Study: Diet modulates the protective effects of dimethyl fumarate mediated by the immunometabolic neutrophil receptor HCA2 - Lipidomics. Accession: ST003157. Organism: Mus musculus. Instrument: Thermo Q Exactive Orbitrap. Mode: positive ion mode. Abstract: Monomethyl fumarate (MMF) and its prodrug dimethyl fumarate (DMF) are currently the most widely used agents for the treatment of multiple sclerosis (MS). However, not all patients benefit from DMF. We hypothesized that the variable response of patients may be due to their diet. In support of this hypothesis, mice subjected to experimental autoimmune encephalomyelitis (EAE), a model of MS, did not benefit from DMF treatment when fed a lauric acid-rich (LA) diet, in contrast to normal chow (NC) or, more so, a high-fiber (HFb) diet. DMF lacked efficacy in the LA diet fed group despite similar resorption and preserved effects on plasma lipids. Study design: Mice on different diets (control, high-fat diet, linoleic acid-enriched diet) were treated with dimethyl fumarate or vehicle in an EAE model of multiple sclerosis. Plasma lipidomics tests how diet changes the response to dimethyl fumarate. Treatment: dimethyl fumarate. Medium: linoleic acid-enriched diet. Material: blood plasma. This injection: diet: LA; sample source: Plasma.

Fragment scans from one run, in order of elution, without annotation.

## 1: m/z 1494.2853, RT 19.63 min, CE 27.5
{"data": [[467.4117, 88], [489.3930, 96], [495.4417, 42], [517.4259, 46], [521.4576, 69], [523.4714, 45], [543.4411, 76], [545.4565, 43], [549.4904, 67], [571.4695, 73], [745.6344, 500], [771.6498, 999]]}

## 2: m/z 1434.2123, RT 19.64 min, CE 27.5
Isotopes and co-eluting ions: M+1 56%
{"data": [[105.0301, 71], [166.1046, 69], [195.8310, 64], [343.2253, 749], [411.3165, 71], [550.0535, 70], [711.5695, 999], [745.6285, 134], [810.2871, 80], [922.4166, 97]]}

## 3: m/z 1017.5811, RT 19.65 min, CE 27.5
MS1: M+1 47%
{"data": [[90.9769, 794], [91.9485, 278], [91.9544, 213], [158.9645, 774], [174.7937, 135], [202.9353, 118], [207.0374, 117], [226.9519, 999], [365.3921, 113], [596.1285, 145]]}

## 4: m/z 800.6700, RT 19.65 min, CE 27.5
{"data": [[91.9476, 148], [91.9538, 295], [167.8696, 92], [184.0738, 127], [258.9551, 97], [305.7235, 111], [316.2838, 97], [386.0124, 122], [497.4476, 151], [520.4446, 121], [572.2027, 100], [604.4714, 108], [800.6747, 999]]}

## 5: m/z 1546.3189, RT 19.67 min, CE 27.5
{"data": [[467.4110, 52], [489.3962, 46], [495.4443, 72], [517.4222, 78], [518.4303, 40], [519.4430, 76], [520.4499, 43], [521.4599, 104], [541.4243, 168], [542.4280, 73], [543.4409, 135], [544.4462, 60], [547.4797, 45], [569.4547, 73], [571.4719, 43], [597.4830, 57], [601.5214, 51], [623.5047, 69], [624.5052, 55], [745.6329, 223], [746.6372, 182], [771.6494, 391], [772.6530, 389], [797.6654, 742], [798.6697, 663], [823.6817, 979], [824.6849, 999]]}

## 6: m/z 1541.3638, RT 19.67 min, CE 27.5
{"data": [[107.0855, 69], [109.1017, 426], [111.1173, 111], [121.1018, 145], [123.1172, 164], [135.1174, 118], [137.1332, 126], [183.1743, 264], [211.2065, 72], [239.2373, 106], [245.2269, 73], [263.2377, 103], [265.2538, 146], [340.2828, 69], [439.3810, 125], [467.4116, 514], [468.4156, 239], [493.4266, 276], [494.4290, 107], [495.4426, 682], [496.4460, 374], [519.4427, 970], [520.4461, 532], [521.4583, 999], [522.4613, 523], [523.4698, 227], [524.4727, 138], [547.4737, 462], [548.4753, 273], [549.4903, 368], [550.4901, 173], [575.5065, 382], [576.5100, 189], [577.5188, 110], [601.5215, 411], [602.5225, 251]]}

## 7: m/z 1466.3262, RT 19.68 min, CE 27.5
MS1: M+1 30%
{"data": [[109.1015, 222], [110.1374, 120], [111.8790, 98], [183.1754, 337], [243.8052, 150], [319.3861, 119], [353.0515, 123], [439.3814, 215], [440.3820, 439], [441.3838, 185], [453.5459, 129], [467.4094, 366], [468.4129, 424], [469.4171, 188], [495.4393, 388], [496.4461, 382], [497.4480, 352], [523.4725, 704], [524.4762, 999], [525.4800, 520], [907.7740, 153], [930.6719, 147], [1396.8663, 148]]}

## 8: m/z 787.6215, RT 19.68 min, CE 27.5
{"data": [[70.8994, 40], [70.9544, 44], [91.9507, 357], [176.1530, 46], [184.0738, 999], [185.0774, 72], [470.9418, 57], [664.8580, 60], [746.6428, 108]]}

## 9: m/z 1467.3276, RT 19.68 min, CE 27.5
{"data": [[103.9690, 109], [124.0355, 102], [136.0890, 107], [228.9615, 154], [465.9633, 153], [468.4152, 228], [495.4389, 165], [496.4437, 154], [523.4774, 236], [525.4752, 154], [745.6329, 999], [768.2483, 135]]}

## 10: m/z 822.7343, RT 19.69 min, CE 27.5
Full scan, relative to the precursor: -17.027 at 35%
{"data": [[59.9022, 306], [71.0855, 403], [83.0858, 585], [91.9495, 999], [91.9548, 464], [95.0859, 858], [109.1014, 665], [184.1773, 452], [521.4571, 490], [522.4533, 970], [523.4619, 838], [605.5333, 458]]}

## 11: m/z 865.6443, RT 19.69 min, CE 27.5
{"data": [[91.9514, 785], [95.0858, 198], [109.1014, 175], [111.0963, 129], [163.8727, 152], [197.0816, 976], [198.0845, 280], [211.2016, 136], [222.1263, 149], [263.9102, 141], [362.2892, 171], [697.3064, 155], [797.6633, 999]]}

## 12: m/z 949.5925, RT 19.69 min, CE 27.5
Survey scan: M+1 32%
{"data": [[71.9316, 165], [90.9771, 999], [91.9528, 774], [129.9736, 160], [158.9649, 593], [160.1919, 151], [182.7987, 180], [291.8888, 186], [425.9848, 221], [548.2599, 193], [621.4932, 223], [678.8451, 189], [755.2802, 197]]}

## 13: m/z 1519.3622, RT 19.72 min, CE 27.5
{"data": [[114.2199, 173], [135.3229, 173], [146.1989, 174], [151.2030, 195], [156.6738, 167], [293.8898, 205], [439.9940, 190], [745.6295, 300], [797.6674, 999], [834.4980, 204]]}

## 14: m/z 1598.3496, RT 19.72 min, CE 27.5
{"data": [[517.4248, 55], [519.4433, 95], [521.4563, 42], [522.4572, 47], [541.4270, 161], [542.4324, 42], [543.4454, 75], [547.4776, 57], [569.4548, 62], [570.4637, 48], [595.4774, 46], [601.5240, 44], [624.5058, 40], [771.6492, 54], [797.6656, 719], [798.6688, 610], [823.6804, 999], [824.6850, 902], [849.6980, 96], [850.7042, 71]]}

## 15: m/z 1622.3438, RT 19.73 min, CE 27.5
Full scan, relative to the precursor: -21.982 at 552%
{"data": [[113.2171, 102], [120.9324, 106], [133.7284, 94], [191.5029, 113], [202.3674, 134], [233.2695, 132], [309.3364, 168], [312.0055, 156], [360.6151, 152], [487.4167, 204], [847.6868, 472], [873.6942, 322], [899.7145, 999]]}

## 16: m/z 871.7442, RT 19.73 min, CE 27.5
{"data": [[71.0859, 324], [81.0701, 490], [83.0858, 323], [91.9495, 963], [91.9553, 605], [95.0857, 999], [96.0895, 282], [109.1019, 366], [121.1013, 492], [142.0635, 331], [277.9396, 294], [317.8419, 329], [326.8359, 371], [574.4921, 617], [816.2346, 331]]}

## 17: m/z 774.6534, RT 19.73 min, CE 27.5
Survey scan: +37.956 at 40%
{"data": [[91.9505, 999], [109.1448, 233], [192.9898, 236], [291.9600, 245], [361.0908, 246], [444.1466, 237], [774.6593, 862]]}

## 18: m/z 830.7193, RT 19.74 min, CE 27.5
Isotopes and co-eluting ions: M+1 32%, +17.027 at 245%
{"data": [[91.9505, 999], [95.9331, 216], [107.9674, 258], [123.1172, 233], [184.0742, 849], [245.2831, 243], [509.0515, 260]]}

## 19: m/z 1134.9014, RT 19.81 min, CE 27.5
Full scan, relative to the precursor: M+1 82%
{"data": [[86.0967, 78], [91.9532, 76], [184.0739, 999]]}

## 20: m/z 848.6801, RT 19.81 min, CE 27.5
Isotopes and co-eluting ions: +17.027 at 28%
{"data": [[68.9716, 152], [91.9531, 582], [93.0702, 150], [598.4693, 190], [775.4484, 192], [775.9622, 194], [848.6863, 999]]}

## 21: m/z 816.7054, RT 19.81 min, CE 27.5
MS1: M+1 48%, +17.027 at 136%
{"data": [[91.9520, 999], [97.0263, 106], [184.0742, 956], [543.4449, 152], [549.4849, 204], [603.0118, 119], [708.4163, 132]]}

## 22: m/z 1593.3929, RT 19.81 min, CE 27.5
{"data": [[114.9107, 380], [117.9253, 474], [200.9648, 552], [759.0643, 827], [825.2600, 999], [1382.9178, 979]]}

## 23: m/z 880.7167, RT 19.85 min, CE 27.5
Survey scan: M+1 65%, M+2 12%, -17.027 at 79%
{"data": [[78.2717, 310], [84.7881, 270], [91.9529, 999], [99.6701, 233], [142.5432, 257], [781.9451, 319]]}

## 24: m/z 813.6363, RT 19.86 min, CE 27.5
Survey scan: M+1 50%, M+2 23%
{"data": [[57.0270, 47], [91.9494, 379], [91.9555, 146], [184.0739, 999], [213.1894, 56], [220.1319, 60], [261.0240, 62], [264.2700, 193], [265.2727, 79], [265.8594, 54], [425.3555, 63], [482.5358, 67], [715.1355, 69]]}

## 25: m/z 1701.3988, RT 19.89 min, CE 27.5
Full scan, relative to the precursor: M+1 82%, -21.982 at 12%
{"data": [[121.1059, 200], [129.0421, 197], [132.0290, 238], [136.8859, 179], [139.9149, 196], [141.4584, 220], [144.0908, 196], [186.0396, 212], [300.5366, 344], [388.5702, 304], [453.5825, 304], [579.0256, 366], [699.1260, 359], [899.7148, 999], [900.7183, 645], [926.7405, 439], [1242.4565, 353]]}

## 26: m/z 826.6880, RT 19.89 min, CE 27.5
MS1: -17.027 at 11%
{"data": [[58.0789, 391], [91.9491, 999], [91.9546, 796], [222.7857, 507], [268.8751, 508], [542.4922, 922], [570.4216, 500], [643.6097, 475], [667.1684, 468]]}

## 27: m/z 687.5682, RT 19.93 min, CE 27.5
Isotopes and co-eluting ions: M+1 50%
{"data": [[91.9535, 67], [319.2253, 999], [687.5697, 582]]}

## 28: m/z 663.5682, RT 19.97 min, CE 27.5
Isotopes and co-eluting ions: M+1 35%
{"data": [[71.0118, 62], [91.9508, 325], [110.8750, 66], [135.8466, 68], [295.2255, 799], [439.2054, 255], [495.2678, 999], [551.3290, 323], [607.3913, 111], [663.5676, 424]]}

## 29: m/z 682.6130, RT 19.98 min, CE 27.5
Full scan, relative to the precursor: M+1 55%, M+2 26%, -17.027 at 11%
{"data": [[83.0475, 494], [91.9493, 999], [91.9541, 845], [157.1159, 633], [392.4771, 566], [571.2041, 628], [626.5036, 703], [673.5118, 642]]}

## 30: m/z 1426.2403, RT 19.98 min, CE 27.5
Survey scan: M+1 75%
{"data": [[192.0639, 221], [446.3633, 226], [706.9908, 224], [759.6554, 999], [781.4417, 257], [785.6589, 560]]}

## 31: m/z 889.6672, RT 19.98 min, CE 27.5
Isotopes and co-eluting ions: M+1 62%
{"data": [[91.9503, 999], [118.9189, 372], [152.1810, 434], [170.9170, 375], [184.0742, 431], [239.2375, 489], [264.2719, 486], [350.1419, 440], [578.5280, 611], [644.3395, 489]]}

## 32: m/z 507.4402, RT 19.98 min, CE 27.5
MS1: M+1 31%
{"data": [[57.0704, 999], [60.0302, 360], [69.0703, 559], [71.0858, 867], [81.0703, 632], [83.0862, 390], [85.1016, 562], [89.9897, 329], [91.9527, 878], [95.0858, 650], [109.1017, 602], [111.1177, 399], [301.1541, 401], [313.1638, 390], [438.8760, 417], [507.4390, 597]]}

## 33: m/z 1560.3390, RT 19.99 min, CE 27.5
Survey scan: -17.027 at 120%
{"data": [[127.2603, 371], [151.2084, 392], [160.5676, 403], [200.0870, 430], [228.4949, 509], [244.9234, 503], [317.2110, 560], [719.7493, 635], [823.6813, 999], [992.5070, 789]]}

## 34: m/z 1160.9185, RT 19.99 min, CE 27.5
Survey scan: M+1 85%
{"data": [[86.0967, 76], [91.9526, 383], [112.9668, 55], [125.0011, 76], [152.9354, 64], [184.0739, 999], [225.0042, 67], [238.7679, 63], [444.6996, 66], [459.4870, 67], [929.8096, 79]]}

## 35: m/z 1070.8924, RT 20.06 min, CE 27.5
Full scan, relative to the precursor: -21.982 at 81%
{"data": [[91.9517, 126], [107.0320, 34], [118.9819, 32], [118.9892, 55], [184.0739, 46], [428.6683, 34], [497.0582, 31], [517.8115, 30], [564.8900, 33], [1070.8971, 999]]}

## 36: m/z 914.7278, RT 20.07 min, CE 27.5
{"data": [[64.9228, 155], [81.0701, 182], [83.0858, 175], [91.9483, 331], [91.9543, 398], [95.0861, 253], [235.7803, 165], [264.2686, 462], [339.2899, 208], [400.8011, 181], [422.8282, 174], [528.1636, 175], [553.8949, 185], [585.1633, 189], [603.5386, 225], [914.7326, 999]]}

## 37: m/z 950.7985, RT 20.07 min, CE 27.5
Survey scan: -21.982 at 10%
{"data": [[91.9491, 999], [91.9553, 360], [124.0008, 262], [173.1763, 270], [248.1985, 242], [442.0938, 352], [514.9704, 264], [612.2469, 258], [769.8642, 251]]}

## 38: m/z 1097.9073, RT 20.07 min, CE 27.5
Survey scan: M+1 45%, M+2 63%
{"data": [[91.9527, 608], [141.0826, 175], [164.9611, 186], [184.0741, 480], [220.0368, 165], [381.0777, 155], [912.0739, 184], [914.8235, 375], [925.8710, 170], [1097.9167, 999]]}

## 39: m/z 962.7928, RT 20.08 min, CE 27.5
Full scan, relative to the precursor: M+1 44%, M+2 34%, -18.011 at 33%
{"data": [[91.9508, 999], [104.9475, 273], [133.8535, 247], [148.1189, 285], [277.3159, 275], [359.9215, 267], [588.1638, 289], [675.5187, 304]]}

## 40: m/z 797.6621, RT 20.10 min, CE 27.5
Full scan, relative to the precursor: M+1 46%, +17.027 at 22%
{"data": [[89.0574, 193], [91.9498, 999], [134.9007, 227], [164.0308, 214], [246.9293, 211], [264.7952, 206], [270.1432, 214], [379.3686, 201], [415.4795, 219], [797.6568, 780]]}
